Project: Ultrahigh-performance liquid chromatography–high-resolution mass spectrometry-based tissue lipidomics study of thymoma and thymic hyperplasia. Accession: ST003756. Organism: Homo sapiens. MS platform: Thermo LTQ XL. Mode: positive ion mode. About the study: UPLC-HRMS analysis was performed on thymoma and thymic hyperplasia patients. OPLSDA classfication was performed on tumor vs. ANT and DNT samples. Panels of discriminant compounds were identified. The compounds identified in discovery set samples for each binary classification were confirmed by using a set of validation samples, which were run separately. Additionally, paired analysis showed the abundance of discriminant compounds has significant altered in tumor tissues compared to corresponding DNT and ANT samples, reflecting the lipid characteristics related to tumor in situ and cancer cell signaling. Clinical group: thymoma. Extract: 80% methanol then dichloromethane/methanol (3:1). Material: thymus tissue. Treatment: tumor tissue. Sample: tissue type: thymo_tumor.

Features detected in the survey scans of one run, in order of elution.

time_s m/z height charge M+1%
611 745.618 6.6e4 - -
611 196.834 2.4e4 - -
611 928.581 1.5e4 1 57
611 812.374 1.5e4 2 68
611 203.407 1.4e4 - -
611 812.337 1.3e4 - -
611 812.356 1.3e4 2 105
611 603.518 9.6e3 - -
611 812.967 8.0e3 2 124
611 835.665 7.7e3 - -
612 816.571 6.3e4 1 62
612 203.156 3.0e4 2 18
612 603.501 1.7e4 1 50
612 785.652 1.3e4 1 46
612 605.520 1.2e4 1 63
612 203.282 1.1e4 - -
612 196.838 1.0e4 - -
612 813.755 9.7e3 - -
612 812.307 9.2e3 - -
612 812.919 8.7e3 2 67
612 795.584 8.7e3 - -
612 812.272 8.7e3 1 68
612 914.659 7.8e3 - -
613 812.659 7.2e4 - -
613 812.362 1.3e4 3 236
613 812.326 1.1e4 2 110
613 713.233 9.4e3 - -
613 791.586 9.0e3 - -
613 813.765 8.6e3 - -
613 812.242 8.2e3 - -
613 813.953 8.1e3 - -
614 812.538 5.5e4 1 47
614 816.623 3.6e4 - -
614 834.594 3.6e4 - -
614 812.489 2.3e4 1 44
614 812.738 2.3e4 1 58
614 812.437 1.6e4 2 76
614 813.712 1.5e4 1 29
614 198.716 1.5e4 - -
614 811.611 1.4e4 - -
614 812.419 1.3e4 3 175
614 878.550 1.2e4 - -
614 766.533 1.0e4 - -
614 812.990 8.4e3 2 119
614 812.208 7.9e3 - -
615 744.524 1.9e4 1 41
615 605.506 1.2e4 - -
615 812.279 1.1e4 2 123
615 818.576 1.1e4 - -
615 429.289 1.0e4 - -
615 812.297 9.7e3 2 121
615 137.045 8.7e3 - -
616 812.719 2.2e4 - -
616 812.748 1.9e4 1 70
616 813.505 1.3e4 - -
617 196.830 2.1e4 - -
617 603.509 1.4e4 - -
617 780.579 8.7e3 - -
618 812.543 2.9e4 1 50
619 813.700 2.0e4 - -
620 797.649 1.6e4 - -
620 812.726 1.5e4 - -
620 790.537 1.5e4 - -
620 782.568 1.4e4 - -
620 877.545 1.4e4 - -
620 860.521 1.1e4 - -
620 812.762 1.0e4 1 49
623 824.612 4.0e4 - -
623 686.569 2.6e4 1 32
623 774.577 9.5e3 - -
624 812.570 3.5e4 - -
624 746.573 6.8e4 - -
624 720.561 1.9e4 1 27
624 835.613 1.6e4 - -
625 825.615 2.2e4 - -
625 746.541 2.1e4 - -
625 720.650 8.2e3 1 52
626 747.663 9.9e3 - -
626 746.501 8.5e3 - -
626 798.654 7.6e3 - -
626 769.588 7.2e3 - -
627 746.583 6.1e4 - -
627 746.478 8.9e3 1 50
629 723.598 2.8e4 - -
629 768.585 2.0e4 - -
629 746.527 1.1e4 1 54
629 750.614 1.1e4 - -
630 198.720 9.4e3 - -
631 186.654 1.2e4 - -
631 720.544 1.2e4 - -
631 720.633 1.1e4 1 37
631 829.674 7.8e3 1 67
632 812.583 1.4e4 - -
632 720.558 1.3e4 - -
632 771.635 8.2e3 - -
632 198.717 8.0e3 - -
633 747.575 2.1e4 - -
633 196.832 1.5e4 - -
634 747.586 2.3e4 - -
634 747.649 1.6e4 - -
634 746.519 1.4e4 1 40
634 747.541 8.3e3 - -
635 824.639 3.4e4 - -
635 746.690 1.2e4 - -
635 862.570 9.0e3 - -
636 796.597 1.8e4 - -
636 842.587 8.7e3 - -
637 746.675 1.5e4 - -
637 196.834 1.2e4 - -
638 746.659 1.9e4 - -
638 796.673 7.3e3 - -
639 177.033 8.8e4 - -
639 746.563 1.9e4 - -
639 797.659 8.4e3 - -
640 825.640 8.3e3 - -
641 771.605 1.6e4 - -
642 734.569 8.4e4 1 35
642 799.627 3.2e4 - -
643 502.291 6.3e4 1 22
643 810.598 5.6e4 - -
643 780.588 2.9e4 1 47
643 747.581 1.4e4 - -
643 746.674 8.8e3 - -
644 770.602 3.4e4 - -
644 480.306 2.8e4 - -
645 820.581 9.2e3 1 53
647 796.595 2.7e4 1 45
647 196.826 9.9e3 - -
648 715.604 1.1e4 - -
648 524.537 8.7e3 1 39
648 613.557 8.3e3 1 29
648 502.496 7.5e3 1 35
650 584.522 1.2e4 1 41
651 118.086 7.4e4 1 3
651 714.601 2.7e4 - -
651 612.554 2.0e4 - -
651 196.829 1.0e4 - -
654 796.585 3.8e4 1 49
655 196.831 1.1e4 - -
656 629.518 7.4e3 - -
657 771.608 8.4e3 - -
658 752.524 1.6e4 1 49
658 770.531 9.2e3 1 46
659 826.628 9.7e3 - -
660 864.645 7.3e4 1 46
660 774.537 1.5e4 1 46
660 868.523 8.2e3 - -
661 702.562 9.5e3 1 43
662 798.634 4.7e4 - -
662 752.534 2.1e4 1 60
662 752.588 2.0e4 1 54
662 752.605 8.3e3 1 55
663 752.499 7.6e3 1 49
664 550.554 1.6e4 1 38
665 838.677 1.1e4 - -
666 732.552 3.0e4 1 42
666 799.638 2.0e4 - -
666 838.666 1.5e4 1 45
667 782.566 1.5e4 - -
667 752.526 1.4e4 - -
667 712.585 9.3e3 - -
668 177.033 9.3e4 1 4
669 740.617 1.1e4 1 48
669 758.566 1.0e4 - -
670 890.659 9.1e3 - -
673 139.122 1.9e4 - -
673 196.836 8.7e3 - -
674 631.467 1.3e4 1 29
675 115.122 4.5e4 - -
676 615.494 2.4e4 1 35
676 822.597 9.4e3 - -
677 358.367 2.0e4 - -
677 141.113 7.4e3 - -
677 143.154 7.3e3 - -
678 274.274 3.0e4 - -
678 708.509 1.2e4 - -
679 145.169 5.7e4 - -
679 324.216 1.4e4 1 24
679 100.111 1.4e4 - -
679 302.305 1.0e4 - -
680 113.107 6.7e4 - -
680 117.138 1.8e4 - -
680 874.664 1.4e4 1 54
680 116.106 1.1e4 - -
681 429.404 6.5e4 - -
681 437.343 9.4e3 - -
682 184.180 8.0e3 - -
683 174.160 7.0e4 - -
683 250.955 3.5e4 - -
683 125.107 1.8e4 - -
683 104.106 1.3e4 - -
684 145.169 6.0e4 - -
684 436.341 4.8e4 - -
684 734.603 1.0e4 1 61
686 113.107 6.8e4 - -
686 504.512 5.4e4 1 25
686 111.091 4.4e4 - -
686 641.508 1.0e4 1 48
687 118.086 7.0e4 - -
687 704.557 3.6e4 1 37
